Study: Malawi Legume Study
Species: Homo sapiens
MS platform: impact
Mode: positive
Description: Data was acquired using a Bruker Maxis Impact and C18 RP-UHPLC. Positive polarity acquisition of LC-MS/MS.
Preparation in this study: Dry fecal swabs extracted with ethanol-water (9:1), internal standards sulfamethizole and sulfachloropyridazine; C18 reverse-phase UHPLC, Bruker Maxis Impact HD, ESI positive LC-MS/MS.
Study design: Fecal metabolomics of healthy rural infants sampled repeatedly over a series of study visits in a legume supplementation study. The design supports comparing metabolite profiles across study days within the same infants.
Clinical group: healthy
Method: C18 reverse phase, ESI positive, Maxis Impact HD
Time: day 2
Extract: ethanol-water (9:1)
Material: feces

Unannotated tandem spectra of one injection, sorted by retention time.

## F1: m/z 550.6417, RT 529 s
547.4773  26, 533.3081  22,
508.9498  22, 506.7076  27,
380.8151  20, 299.3534  38,
298.3473  100, 298.3116  24,
265.1818  20, 256.9413  20,
216.1358  26, 195.0034  24,
184.8854  21, 141.0611  21

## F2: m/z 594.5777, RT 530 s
591.4217  26, 591.3339  14,
591.0752  71, 577.5818  34,
576.5713  100, 424.7332  14,
312.2988  14, 311.2995  36,
300.9536  16, 282.2761  15,
264.2685  56, 263.2399  26,
236.2365  49, 226.9488  17

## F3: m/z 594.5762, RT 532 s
592.3195  10, 591.7317  20,
591.0766  26, 578.5778  11,
577.5762  24, 576.5629  61,
546.5565  12, 346.7822  14,
282.2801  13, 265.2731  23,
264.2708  100, 237.2381  10,
236.2357  21, 109.1016  11

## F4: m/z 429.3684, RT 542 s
427.3388  16, 427.2958  37,
324.3352  17, 219.1392  18,
205.1194  18, 190.9019  20,
184.8883  21, 177.0929  30,
166.0977  15, 165.0942  100,
163.0776  16, 158.9685  35,
149.0955  15, 90.9772  52

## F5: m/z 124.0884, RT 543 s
124.0870  100, 107.0594  1,
84.0397  1, 83.0594  2,
82.0664  1

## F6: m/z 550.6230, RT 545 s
550.6290  100, 547.7100  2,
534.4842  7, 516.4911  2,
421.1776  2, 384.7122  2,
299.3539  3, 298.3478  10,
298.2924  2, 296.3074  3,
262.2517  6, 206.1405  2,
184.8909  3, 157.1004  2

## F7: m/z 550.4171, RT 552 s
550.4178  100, 458.3575  35,
305.2276  17, 299.3542  23,
298.3447  31, 211.1452  21,
209.1378  23, 175.1481  22,
173.1322  28, 157.1035  20,
145.1037  30, 143.0817  26,
131.0870  26, 119.0899  19

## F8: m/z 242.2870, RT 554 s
242.2860  100, 228.8877  5,
202.1005  4, 184.8911  7,
173.9904  3, 108.0670  6,
106.9476  4

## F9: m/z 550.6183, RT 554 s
548.4872  18, 547.3795  17,
496.0077  17, 463.1145  12,
340.1670  13, 320.8660  12,
300.3444  12, 299.3465  12,
298.3483  100, 264.2749  20,
252.2674  16, 216.9249  15,
90.9752  19, 89.0598  12

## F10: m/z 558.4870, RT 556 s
558.4817  100, 556.5314  67,
556.3969  16, 555.4022  9,
546.8190  10, 538.5185  29,
520.5219  14, 352.8010  11,
292.2651  9, 288.2992  10,
266.2762  12, 237.1069  10,
226.9526  20, 81.0708  9

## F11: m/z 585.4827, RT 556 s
585.4840  100, 583.8932  10,
583.3771  21, 582.8702  20,
582.3633  15, 379.3325  10,
320.8636  9, 298.3289  9,
226.9494  16, 218.9081  9,
185.0996  9, 184.8887  12,
101.0763  9, 80.9473  17

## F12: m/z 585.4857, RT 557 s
585.4823  100, 583.9022  10,
583.4243  10, 583.3685  9,
582.8655  9, 582.3653  15,
405.0139  8, 326.9475  7,
300.3025  7, 264.2694  10,
251.0071  7, 170.0327  13,
169.1143  7, 128.9607  7

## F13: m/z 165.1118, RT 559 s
165.1130  45, 126.1143  6,
125.0889  6, 125.0669  6,
124.0863  100, 124.0519  7,
123.0884  6, 120.0764  6,
108.0722  5, 107.0566  5,
95.0498  10, 84.0475  8

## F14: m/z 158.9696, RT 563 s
90.9771  100

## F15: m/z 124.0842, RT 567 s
124.0874  100, 107.0590  1,
83.0591  1

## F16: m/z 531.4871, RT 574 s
531.4841  100, 529.5201  2,
529.3220  3, 529.2814  5,
464.7078  3, 329.2050  4,
259.8930  3, 226.9490  16,
221.0445  3, 177.1301  4,
158.9625  8, 158.1329  3,
123.1130  5, 101.0719  3

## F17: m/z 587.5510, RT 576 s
587.5519  100, 585.4084  5,
585.2642  6, 584.3947  7,
584.0494  6, 493.8365  5,
372.8739  5, 352.9042  6,
216.9239  7, 209.1255  6,
191.0683  5, 190.9020  7,
190.0157  4, 90.9754  5

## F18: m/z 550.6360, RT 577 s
548.5096  44, 548.4611  39,
417.2471  31, 417.1497  33,
367.1841  36, 325.2128  66,
318.3811  29, 299.3541  31,
299.2597  28, 298.3494  100,
216.9205  71, 199.1676  27,
172.0037  32, 123.1054  26

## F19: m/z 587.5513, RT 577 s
587.5477  100, 585.4973  7,
585.0728  5, 553.4352  11,
531.4249  6, 348.2407  7,
301.1648  5, 263.1600  5,
250.8529  6, 190.8998  9,
157.1234  8, 101.0739  5,
90.9743  5, 82.9461  7

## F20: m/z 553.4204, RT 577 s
553.4225  22, 551.8757  2,
551.6342  50, 551.3199  3,
550.6302  100, 550.5646  2,
522.9619  2, 473.3497  2,
325.2190  6, 313.2749  2,
299.3452  2, 298.3508  10,
273.1783  6, 90.9736  2

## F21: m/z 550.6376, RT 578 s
550.6301  100, 480.2471  2,
406.4587  1, 325.2093  6,
299.3510  2, 298.3467  11,
273.1798  3, 247.0793  1,
242.2839  1, 226.9525  2,
211.0272  2, 119.0560  1,
89.0599  1, 84.0905  1

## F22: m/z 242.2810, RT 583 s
242.2839  100, 223.1003  5,
221.0090  8, 213.0838  5,
175.0315  4, 172.9805  7,
125.1012  4, 107.9664  11,
107.0457  5, 85.1064  7

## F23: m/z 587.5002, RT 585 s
585.5644  29, 585.4796  51,
584.5634  100, 584.4839  56,
567.5552  37, 566.5545  56,
316.3228  26, 310.3112  31,
298.3177  43, 280.2975  54,
226.9493  49, 209.1084  30,
209.0743  28, 144.1088  26

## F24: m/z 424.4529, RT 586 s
424.4520  100, 422.2257  12,
408.3898  10, 408.3461  6,
367.1782  9, 259.1216  12,
255.0471  9, 242.2850  13,
237.1093  6, 195.1020  6,
180.0959  7, 177.0859  10,
177.0534  6, 90.9785  18

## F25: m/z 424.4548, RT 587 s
424.4516  100, 422.4477  9,
379.3060  9, 359.2215  9,
354.9889  9, 311.1401  9,
295.1490  9, 242.2809  9,
200.2055  13, 197.0810  9,
176.0870  8, 162.9840  11,
133.0867  12, 90.9765  21

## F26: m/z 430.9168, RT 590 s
429.3430  12, 429.2787  18,
429.2146  10, 428.2876  8,
427.3275  9, 411.6687  10,
382.3928  8, 362.9933  9,
318.8707  9, 226.9527  100,
175.1120  8, 158.9651  29,
90.9773  20, 82.9460  9

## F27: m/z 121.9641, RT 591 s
121.9657  100, 80.9389  5

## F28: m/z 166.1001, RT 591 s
166.0978  100, 151.0123  2,
148.0860  3, 125.0824  13,
124.0877  69, 107.0574  4,
84.0782  4, 84.0437  3,
80.9495  3

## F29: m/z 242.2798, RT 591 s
176.0348  35, 173.9904  25,
173.0777  46, 158.9620  44,
113.1343  48, 107.9583  32,
99.1168  38, 90.9761  100

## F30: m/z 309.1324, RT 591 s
309.1284  100, 307.2298  6,
307.1878  13, 307.1225  15,
286.0059  7, 263.9688  6,
241.0322  6, 240.9067  6,
175.0271  6, 161.0906  6,
158.9621  5, 118.0958  8,
98.0955  7, 90.9751  5

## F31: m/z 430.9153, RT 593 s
429.3668  11, 429.3247  16,
429.2741  13, 429.2407  8,
428.3011  15, 428.2547  6,
428.2189  7, 402.2251  7,
365.0110  6, 226.9502  100,
226.9183  9, 158.9589  19,
90.9771  14, 80.9474  8

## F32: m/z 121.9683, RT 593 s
121.9660  100, 103.9584  6

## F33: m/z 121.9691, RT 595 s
122.0979  40, 122.0704  22,
121.9657  100, 121.9423  5

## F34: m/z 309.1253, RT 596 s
307.2816  56, 307.2151  87,
307.1643  91, 249.1860  50,
228.0270  100, 213.9804  75,
174.0458  84, 139.1506  66,
90.9768  81

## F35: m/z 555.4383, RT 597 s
555.4340  100, 553.6474  12,
553.3855  23, 553.3469  24,
552.6288  90, 552.3313  12,
551.6454  16, 371.2290  12,
362.9254  14, 327.2226  32,
284.8120  12, 226.9509  18,
216.9243  18, 95.0859  12

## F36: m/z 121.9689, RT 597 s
122.0954  17, 121.9669  100,
121.0761  6

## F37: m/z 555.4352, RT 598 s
555.4386  100, 553.8514  42,
553.6273  13, 553.3554  28,
553.2573  19, 552.6412  41,
514.9979  16, 510.1543  11,
492.3303  10, 327.2286  43,
299.3516  16, 273.1786  19,
216.9303  13, 135.0030  13

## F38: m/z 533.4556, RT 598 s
533.4609  100, 531.5472  16,
531.4823  10, 531.3878  22,
531.3411  14, 403.1098  8,
383.2214  10, 365.1578  9,
295.1070  8, 249.1571  8,
226.9530  67, 158.9616  27,
105.0019  9, 90.9762  9

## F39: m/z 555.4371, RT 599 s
555.4366  100, 553.8459  16,
553.6432  5, 553.3375  18,
553.2610  5, 552.6358  24,
551.6411  4, 418.9699  4,
352.8985  3, 328.2284  4,
327.2267  26, 274.1735  3,
273.1820  13, 218.9209  3

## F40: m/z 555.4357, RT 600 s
555.4349  100, 553.8505  2,
553.6427  3, 553.3469  10,
553.2990  2, 552.6335  13,
534.5383  2, 351.1438  2,
328.2304  6, 327.2269  28,
301.2173  3, 274.1849  5,
273.1817  17, 216.9200  2

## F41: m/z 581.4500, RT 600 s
581.4507  100, 578.6573  33,
446.3235  7, 399.9289  9,
394.2413  7, 389.2625  7,
327.2259  33, 327.0875  9,
323.1574  8, 299.2415  7,
299.1945  36, 264.2739  8,
262.1729  8, 261.1302  8

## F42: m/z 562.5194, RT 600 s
562.5145  100, 560.5180  40,
560.4744  79, 560.4301  18,
560.3826  27, 559.5171  68,
559.4673  74, 559.3824  59,
531.3584  12, 506.5201  13,
226.9447  23, 181.0813  16,
158.9630  14, 90.9763  16

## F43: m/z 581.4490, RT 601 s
581.4501  100, 578.6678  4,
575.2961  3, 574.1299  3,
515.2809  4, 363.3191  2,
350.0629  3, 328.2257  8,
327.2266  34, 300.1967  6,
299.1952  22, 282.2701  2,
195.9706  4, 123.0697  3

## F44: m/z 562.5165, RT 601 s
562.5187  55, 560.9395  4,
560.4770  52, 560.3929  12,
559.8751  4, 559.4722  100,
559.3698  17, 516.3314  4,
305.2397  4, 295.1197  4,
277.1854  4, 226.9507  4,
158.9642  7, 90.9808  4

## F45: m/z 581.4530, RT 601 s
581.4545  100, 579.3859  3,
578.6532  4, 453.3002  2,
329.2291  2, 328.2304  9,
327.2273  39, 301.2040  2,
300.1978  7, 299.1969  29,
251.0791  2, 243.8950  2,
190.8875  2, 101.0701  2

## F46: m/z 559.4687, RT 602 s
559.4689  100, 557.4968  8,
557.4357  5, 557.2839  3,
556.6936  4, 556.4325  8,
556.3879  5, 548.4879  3,
387.0322  3, 280.2701  3,
252.8747  3, 226.9465  4,
158.9659  3, 101.0733  3

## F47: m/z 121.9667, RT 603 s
121.9655  100, 107.0632  7

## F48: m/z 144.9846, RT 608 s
144.9820  35, 131.9617  13,
123.9638  7, 122.9674  2,
121.9662  100

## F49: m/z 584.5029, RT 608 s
584.5059  79, 582.8631  21,
582.4560  80, 582.3669  49,
582.3068  12, 581.4570  100,
581.3060  16, 494.8982  13,
325.2149  24, 301.2169  22,
263.9656  16, 226.9575  35,
195.9649  15, 90.9750  17

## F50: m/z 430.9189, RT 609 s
429.3032  17, 429.2774  16,
429.2484  14, 417.2849  6,
387.9649  6, 343.1913  6,
260.1450  6, 227.9601  8,
226.9515  100, 159.9649  8,
158.9661  19, 150.9753  5,
134.9973  6, 90.9774  27

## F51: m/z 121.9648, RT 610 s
122.0961  53, 122.0716  27,
121.9668  100, 121.0788  25

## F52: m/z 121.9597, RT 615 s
108.9327  100, 83.0621  94

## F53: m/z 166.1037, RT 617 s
149.0925  3, 149.0661  3,
148.0878  6, 147.0908  5,
125.0878  5, 124.0863  100,
123.0899  4, 122.0751  3,
121.0244  3, 120.0797  4,
85.0405  3

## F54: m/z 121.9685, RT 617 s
122.0942  22, 122.0716  9,
121.9665  100, 121.9452  3,
121.0662  5

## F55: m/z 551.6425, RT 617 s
550.1002  16, 549.6213  13,
549.3217  11, 548.4878  13,
536.5399  12, 444.3492  14,
377.9950  13, 319.2088  11,
299.3547  32, 298.3495  100,
296.3236  34, 240.2709  11,
200.1240  12, 134.0920  11

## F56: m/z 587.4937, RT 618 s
587.5001  100, 585.4927  16,
494.9067  14, 381.2036  14,
355.0233  14, 302.8333  14,
237.1229  18, 216.9245  29,
129.9921  16, 121.0885  13,
109.0988  15, 101.0720  13,
85.1010  13, 83.0851  13

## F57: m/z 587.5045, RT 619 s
587.4981  100, 585.4904  26,
584.9037  26, 452.9622  18,
383.9666  21, 335.9838  25,
308.2589  24, 306.2283  18,
289.2487  28, 226.9511  34,
216.9138  22, 213.9758  17,
173.1294  20, 115.0770  22

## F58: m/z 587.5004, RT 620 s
587.4999  100, 584.4395  14,
542.1448  10, 416.2384  9,
402.9513  11, 358.9940  10,
307.2687  20, 226.9524  20,
213.9785  10, 167.1112  9,
161.0763  9, 157.1030  10,
152.9671  9, 101.0703  11

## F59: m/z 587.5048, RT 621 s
587.5017  100, 585.4648  13,
584.3847  7, 544.9843  10,
468.0007  11, 351.0694  7,
283.2668  8, 226.9577  10,
216.9200  7, 204.9208  7,
200.1126  7, 158.9633  10,
134.9660  7, 117.0678  7

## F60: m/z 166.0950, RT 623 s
150.0654  4, 148.0881  7,
139.9818  3, 125.0886  14,
124.0864  100, 123.0926  4,
120.0835  4, 84.0438  6,
83.0603  4

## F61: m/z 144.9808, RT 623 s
144.9819  22, 131.9608  15,
123.9630  6, 121.9659  100,
121.9395  4

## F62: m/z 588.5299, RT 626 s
588.5279  100, 585.4388  1,
553.3735  1, 517.1688  1,
283.2916  1, 250.2467  1,
226.9473  1, 192.8944  1,
170.0366  1, 165.1163  1,
138.0967  1, 132.9893  1,
120.1107  1, 101.0724  1

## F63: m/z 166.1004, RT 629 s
166.0988  100, 149.0903  3,
148.0899  5, 148.0702  3,
126.0814  3, 126.0110  3,
125.0757  13, 124.0868  67,
120.0648  3, 110.0830  2,
107.0644  4, 85.0474  3,
84.0437  8, 83.0639  6

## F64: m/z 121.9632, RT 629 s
121.9665  100, 94.0653  5,
82.0602  7

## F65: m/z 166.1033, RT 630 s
148.0884  4, 125.0859  27,
124.0876  100, 123.0955  9,
107.0614  6

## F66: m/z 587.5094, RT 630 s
587.5023  100, 585.2873  3,
542.9832  3, 432.4249  3,
360.1717  3, 357.0019  3,
326.8970  3, 323.1996  3,
313.7532  3, 263.9628  3,
245.0400  3, 229.0069  3,
226.9523  4, 215.9892  5
